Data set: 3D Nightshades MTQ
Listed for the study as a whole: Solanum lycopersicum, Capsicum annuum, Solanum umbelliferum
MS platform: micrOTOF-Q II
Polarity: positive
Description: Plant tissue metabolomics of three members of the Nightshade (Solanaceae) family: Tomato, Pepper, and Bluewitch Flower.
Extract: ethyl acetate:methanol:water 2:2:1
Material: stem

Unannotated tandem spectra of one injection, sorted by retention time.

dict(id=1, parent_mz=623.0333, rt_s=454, peak_mz=[204.9796, 245.9384, 247.9408, 267.9440, 269.9394, 287.9490, 289.9432, 290.9335, 309.9567, 331.9557, 351.9662, 393.9717, 413.9760, 415.9745, 455.9924, 475.9935, 477.9904, 478.9922, 540.0056, 541.0055, 558.0157, 623.0330], i=[0.09, 0.07, 0.10, 0.12, 0.17, 0.14, 0.15, 0.07, 0.08, 0.19, 0.10, 0.25, 0.13, 0.10, 0.25, 0.19, 0.39, 0.08, 1.00, 0.21, 0.42, 0.75])

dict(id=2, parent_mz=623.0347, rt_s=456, peak_mz=[245.9341, 269.9408, 274.9345, 287.9426, 289.9392, 290.9262, 291.9383, 331.9549, 333.9490, 351.9627, 371.9648, 393.9710, 413.9802, 415.9715, 455.9897, 457.9783, 475.9877, 477.9869, 540.0042, 541.0098, 558.0110, 623.0281], i=[0.10, 0.10, 0.12, 0.07, 0.13, 0.11, 0.08, 0.17, 0.08, 0.14, 0.07, 0.24, 0.19, 0.12, 0.19, 0.09, 0.30, 0.52, 1.00, 0.11, 0.34, 0.75])

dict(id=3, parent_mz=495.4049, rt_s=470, peak_mz=[125.0554, 127.0766, 139.0762, 140.0785, 263.1977, 301.2882, 319.3009, 320.3066, 347.3326, 348.3313, 373.3093, 375.3584, 389.3767, 399.3624, 403.3544, 417.3722, 418.3764, 427.3530, 445.3661, 446.3715, 477.3904, 478.3942], i=[0.14, 0.22, 0.97, 0.12, 0.14, 0.12, 0.50, 0.18, 0.79, 0.23, 0.18, 0.13, 0.15, 0.20, 0.15, 0.80, 0.24, 0.14, 0.62, 0.29, 1.00, 0.38])

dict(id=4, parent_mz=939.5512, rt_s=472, peak_mz=[497.1834, 515.1914, 524.1717, 525.1776, 529.2045, 556.1964, 557.2007, 558.2003, 569.1982, 574.2085, 587.2160, 588.2194, 597.1953, 598.1985, 601.2144, 629.2225, 630.2258, 631.2242, 632.2320, 661.2495, 662.2495, 663.2524], i=[0.04, 0.04, 0.09, 0.08, 0.06, 0.70, 0.31, 0.21, 0.09, 0.07, 0.11, 0.06, 0.15, 0.06, 0.06, 1.00, 0.47, 0.22, 0.06, 0.65, 0.37, 0.16])

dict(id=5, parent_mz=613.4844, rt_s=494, peak_mz=[93.0672, 95.0852, 119.0824, 131.0842, 133.0999, 145.1009, 161.1309, 173.1303, 192.0780, 259.2130, 261.2240, 273.2222, 295.2368, 335.2591, 336.2595, 337.2731, 521.4311, 529.4023, 539.4437, 595.4687, 596.4724, 613.4758], i=[0.08, 0.19, 0.14, 0.10, 0.14, 0.09, 0.11, 0.11, 0.12, 0.08, 0.23, 0.11, 0.09, 0.36, 0.12, 0.17, 0.13, 0.08, 0.09, 0.36, 0.13, 1.00])

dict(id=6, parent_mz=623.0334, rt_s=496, peak_mz=[125.9938, 245.9403, 247.9314, 254.9242, 274.9350, 287.9495, 289.9470, 290.9302, 311.9486, 331.9551, 351.9612, 373.9725, 393.9707, 413.9774, 415.9691, 455.9873, 475.9933, 477.9881, 540.0035, 541.0106, 558.0170, 623.0307], i=[0.09, 0.06, 0.09, 0.08, 0.07, 0.11, 0.08, 0.07, 0.06, 0.15, 0.11, 0.06, 0.23, 0.15, 0.09, 0.13, 0.17, 0.38, 1.00, 0.08, 0.24, 0.62])

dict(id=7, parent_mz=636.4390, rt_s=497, peak_mz=[160.0520, 175.0802, 189.0969, 192.0775, 193.0810, 203.1074, 280.1115, 281.1139, 294.1221, 339.1233, 352.1328, 427.3576, 543.3983, 560.4191, 561.4205, 586.4011, 587.4020, 604.4095, 605.4118, 618.4261, 619.4281, 620.4324], i=[0.24, 0.06, 0.04, 0.30, 0.04, 0.10, 0.04, 0.05, 0.04, 0.18, 0.04, 0.06, 0.08, 0.12, 0.05, 0.40, 0.17, 0.07, 0.04, 1.00, 0.51, 0.08])

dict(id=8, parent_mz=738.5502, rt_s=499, peak_mz=[735.5439, 738.5503], i=[0.04, 1.00])

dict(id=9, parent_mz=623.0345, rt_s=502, peak_mz=[245.9383, 267.9424, 287.9523, 288.9358, 289.9453, 290.9274, 291.9420, 329.9582, 331.9564, 353.9532, 373.9656, 393.9709, 413.9765, 415.9750, 455.9850, 457.9843, 475.9944, 477.9912, 540.0054, 541.0097, 558.0162, 623.0308], i=[0.11, 0.09, 0.10, 0.08, 0.11, 0.12, 0.08, 0.09, 0.17, 0.12, 0.08, 0.26, 0.17, 0.11, 0.20, 0.08, 0.35, 0.39, 1.00, 0.14, 0.30, 0.95])

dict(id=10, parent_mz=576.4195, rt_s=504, peak_mz=[251.0503, 307.1105, 308.1072, 363.1739, 364.1729, 365.1774, 419.2343, 420.2442, 421.2360, 475.2928, 476.2948], i=[0.12, 0.26, 0.08, 1.00, 0.26, 0.03, 0.47, 0.07, 0.02, 0.15, 0.07])

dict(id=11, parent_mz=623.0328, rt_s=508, peak_mz=[125.9922, 161.0555, 182.9664, 192.0762, 245.9418, 254.9258, 269.9442, 289.9409, 290.9383, 292.9267, 309.9553, 331.9543, 333.9574, 351.9670, 393.9726, 455.9879, 475.9928, 477.9833, 540.0067, 541.0196, 558.0165, 623.0352], i=[0.13, 0.11, 0.12, 0.12, 0.14, 0.12, 0.14, 0.13, 0.16, 0.13, 0.13, 0.23, 0.18, 0.15, 0.35, 0.20, 0.35, 0.24, 1.00, 0.13, 0.21, 0.52])

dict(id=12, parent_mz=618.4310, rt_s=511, peak_mz=[160.0526, 192.0822, 199.1492, 217.1288, 231.1486, 294.1221, 351.9716, 352.1350, 353.1364, 456.0052, 459.3818, 477.9870, 540.0096, 543.3912, 544.3956, 558.0063, 586.3989, 587.3988, 618.4261], i=[0.39, 0.22, 0.20, 0.28, 0.14, 0.13, 0.12, 0.15, 0.25, 0.23, 0.45, 0.16, 0.26, 0.31, 0.17, 0.21, 0.42, 0.32, 1.00])

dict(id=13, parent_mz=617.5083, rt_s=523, peak_mz=[95.0780, 159.1225, 160.0507, 173.1006, 177.0988, 192.0782, 193.0743, 203.1068, 217.1210, 308.1020, 320.1293, 337.2789, 339.1248, 340.1250, 352.1295, 427.3553, 542.4325, 543.3918, 544.3979, 586.3980, 587.3981, 617.5152], i=[0.14, 0.20, 0.62, 0.17, 0.14, 1.00, 0.14, 0.28, 0.16, 0.24, 0.14, 0.15, 0.50, 0.22, 0.29, 0.17, 0.14, 0.90, 0.36, 0.36, 0.15, 0.14])

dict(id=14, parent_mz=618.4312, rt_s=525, peak_mz=[135.1172, 160.0530, 192.0817, 261.2198, 277.0988, 280.1194, 331.9423, 335.2612, 339.1229, 340.1355, 341.3022, 352.1289, 393.9695, 428.3618, 451.3584, 452.3508, 540.0131, 543.3950, 544.3939, 586.3964, 587.4124, 618.4266], i=[0.04, 0.11, 0.14, 0.06, 0.06, 0.04, 0.03, 0.04, 0.16, 0.07, 0.04, 0.09, 0.04, 0.03, 0.06, 0.04, 0.04, 0.19, 0.08, 0.06, 0.03, 1.00])

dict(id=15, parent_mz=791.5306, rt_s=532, peak_mz=[124.0889, 190.1200, 303.2305, 333.2033, 345.2396, 483.2891, 484.2901, 509.3051, 511.2919, 512.3017, 529.2903, 533.2951, 535.2878, 536.2890, 553.2953, 615.4846, 616.5015, 657.5104, 658.4941, 789.5496, 791.5293], i=[0.05, 0.04, 0.03, 0.03, 0.04, 0.04, 0.03, 0.03, 0.18, 0.05, 0.06, 0.05, 0.16, 0.06, 0.04, 0.12, 0.05, 0.05, 0.03, 0.10, 1.00])

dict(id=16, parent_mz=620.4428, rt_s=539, peak_mz=[160.2021, 161.2076, 429.7816, 540.5068], i=[1.00, 0.09, 0.03, 0.03])

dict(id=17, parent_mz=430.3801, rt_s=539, peak_mz=[267.2752, 373.6581, 412.7554, 415.7539], i=[0.93, 0.68, 1.00, 0.86])

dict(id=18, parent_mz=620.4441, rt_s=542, peak_mz=[160.1279, 165.1729, 177.1782, 192.1683, 193.1774, 209.0693, 288.0799, 292.0891, 312.1043, 352.1244, 353.1191, 354.1257, 394.1631, 456.2043, 476.2225, 478.2218, 540.2607, 558.2717, 618.7521], i=[0.34, 0.14, 0.04, 1.00, 0.09, 0.04, 0.05, 0.04, 0.04, 0.06, 0.04, 0.04, 0.04, 0.11, 0.08, 0.10, 0.16, 0.14, 0.07])

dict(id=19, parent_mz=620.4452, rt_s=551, peak_mz=[95.1283, 160.1262, 161.1239, 165.1703, 166.1712, 192.1676, 193.1716, 194.1706, 340.2851, 341.2877, 355.1185, 394.1579, 414.1736, 456.1957, 478.2114, 499.2090, 540.2549, 558.2686, 604.8149, 618.7386], i=[0.05, 0.50, 0.10, 0.21, 0.10, 1.00, 0.13, 0.06, 0.05, 0.04, 0.03, 0.05, 0.07, 0.05, 0.08, 0.05, 0.12, 0.06, 0.05, 0.03])

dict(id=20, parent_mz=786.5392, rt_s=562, peak_mz=[122.0948, 123.0905, 124.0865, 125.0856, 128.1037, 307.1141, 327.0710, 383.1331, 384.1475, 439.1982, 440.2014, 457.4152, 495.2593, 496.2654, 497.2707, 551.3229, 552.3278, 553.3297, 607.3833, 608.3900, 609.3843, 663.4436], i=[0.03, 0.27, 1.00, 0.12, 0.05, 0.04, 0.04, 0.10, 0.03, 0.36, 0.06, 0.02, 0.79, 0.26, 0.04, 0.73, 0.28, 0.05, 0.36, 0.19, 0.04, 0.08])

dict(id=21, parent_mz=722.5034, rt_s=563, peak_mz=[147.1194, 251.0543, 328.0710, 383.1454, 384.1331, 439.1957, 440.2010, 441.1898, 495.2614, 496.2649, 497.2605, 551.3212, 552.3241, 553.3237, 607.3828, 608.3868, 627.6197, 663.4468, 682.4420, 685.4283, 686.4293, 687.4550], i=[0.02, 0.05, 0.04, 0.16, 0.03, 0.41, 0.09, 0.03, 1.00, 0.36, 0.05, 0.70, 0.23, 0.10, 0.43, 0.12, 0.03, 0.05, 0.03, 0.41, 0.04, 0.05])

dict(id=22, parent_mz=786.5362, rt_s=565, peak_mz=[122.0947, 123.0918, 124.0871, 125.0828, 126.0906, 327.0812, 383.1425, 439.2060, 440.2054, 495.2622, 496.2659, 497.2715, 551.3232, 552.3282, 553.3242, 607.3848, 608.3866, 663.4527, 664.4493], i=[0.05, 0.10, 1.00, 0.07, 0.03, 0.02, 0.03, 0.14, 0.04, 0.39, 0.18, 0.02, 0.29, 0.12, 0.03, 0.13, 0.10, 0.02, 0.02])

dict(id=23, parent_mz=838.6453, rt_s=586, peak_mz=[203.0451, 232.1024, 500.3269, 501.3302, 510.2820, 529.3101, 658.5760, 659.5587, 677.6008, 825.5026, 834.6710, 836.6217, 838.6411], i=[0.01, 0.01, 0.02, 0.01, 0.01, 0.01, 0.02, 0.01, 0.01, 0.01, 0.01, 0.01, 1.00])

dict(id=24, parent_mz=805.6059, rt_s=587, peak_mz=[138.0975, 521.3041, 789.6379, 801.5726, 802.5876, 803.5965, 805.6078], i=[0.07, 0.07, 0.07, 0.06, 0.09, 0.36, 1.00])

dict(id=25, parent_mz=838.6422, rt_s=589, peak_mz=[107.0891, 202.1428, 204.0529, 206.0653, 208.0731, 222.0599, 267.1271, 500.3228, 501.3211, 510.2920, 658.5716, 821.6387, 835.6118, 836.6057, 838.6307], i=[0.01, 0.01, 0.01, 0.01, 0.01, 0.02, 0.01, 0.03, 0.01, 0.01, 0.02, 0.01, 0.01, 0.01, 1.00])

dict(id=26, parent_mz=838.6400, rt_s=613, peak_mz=[204.0510, 222.0650, 500.3243, 658.5634, 835.6266, 836.6462, 838.6414], i=[0.04, 0.02, 0.03, 0.03, 0.03, 0.03, 1.00])

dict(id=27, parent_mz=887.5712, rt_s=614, peak_mz=[124.0818, 459.1980, 460.2269, 461.2398, 473.2400, 475.2103, 487.2494, 515.2400, 516.2369, 532.2897, 533.2466, 547.2594, 575.2626, 576.2719, 593.2803, 594.2789, 609.2736, 827.5558, 828.5538, 885.5193, 885.6454, 887.5706], i=[0.07, 0.04, 0.07, 0.07, 0.05, 0.04, 0.06, 0.08, 0.06, 0.04, 0.05, 0.08, 0.18, 0.04, 0.10, 0.05, 0.06, 0.09, 0.09, 0.04, 0.08, 1.00])

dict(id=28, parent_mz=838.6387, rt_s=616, peak_mz=[125.0695, 222.0674, 500.3071, 587.4390, 838.6388], i=[0.03, 0.03, 0.02, 0.03, 1.00])

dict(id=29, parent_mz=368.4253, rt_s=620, peak_mz=[324.3304, 331.9236, 368.4279], i=[0.14, 0.05, 1.00])

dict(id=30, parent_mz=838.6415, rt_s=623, peak_mz=[193.0565, 500.3127, 522.3054, 554.3759, 666.3558, 834.6218, 835.6084, 838.6385], i=[0.03, 0.07, 0.05, 0.03, 0.05, 0.05, 0.06, 1.00])

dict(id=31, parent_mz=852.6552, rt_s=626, peak_mz=[141.9818, 500.3446, 507.3344, 508.3426, 672.5648, 691.3007, 694.4552, 850.1551, 852.6531], i=[0.02, 0.02, 0.03, 0.01, 0.02, 0.02, 0.02, 0.02, 1.00])

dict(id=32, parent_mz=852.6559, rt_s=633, peak_mz=[250.0446, 369.2162, 500.3260, 502.3245, 507.3406, 672.6008, 849.6779, 852.6586], i=[0.02, 0.01, 0.02, 0.01, 0.02, 0.02, 0.01, 1.00])

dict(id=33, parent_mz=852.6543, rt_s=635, peak_mz=[500.3277, 787.6440, 852.6520], i=[0.05, 0.02, 1.00])

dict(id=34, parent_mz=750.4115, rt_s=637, peak_mz=[331.1487, 653.3054, 693.3436, 694.3498, 695.3516, 709.3763, 710.3818, 711.3782, 712.3771], i=[0.02, 0.02, 0.06, 0.03, 0.03, 1.00, 0.47, 0.52, 0.14])

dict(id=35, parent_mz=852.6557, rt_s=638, peak_mz=[507.3492, 672.6001, 789.6456, 852.6509], i=[0.02, 0.02, 0.03, 1.00])

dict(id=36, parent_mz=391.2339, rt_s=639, peak_mz=[177.0892, 178.0914, 193.1418, 207.1007, 208.1035, 253.1373, 283.1529, 389.2496], i=[1.00, 0.11, 0.04, 0.22, 0.05, 0.05, 0.09, 0.12])

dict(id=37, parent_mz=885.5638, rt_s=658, peak_mz=[473.1980, 474.2028, 475.2115, 519.2401, 547.2313, 548.2365, 549.2397, 579.2593, 580.2611, 606.2456, 607.2518, 608.2558, 609.2616, 857.5579], i=[0.03, 0.02, 0.02, 0.04, 1.00, 0.41, 0.08, 0.14, 0.06, 0.31, 0.91, 0.30, 0.08, 0.04])

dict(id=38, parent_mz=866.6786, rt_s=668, peak_mz=[463.2064, 481.2136, 497.2067, 498.2213, 500.3400, 585.2382, 586.2310, 592.2484, 846.6171, 847.6180, 863.6686, 866.6743], i=[0.04, 0.08, 0.04, 0.05, 0.05, 0.06, 0.03, 0.03, 0.06, 0.05, 0.03, 1.00])
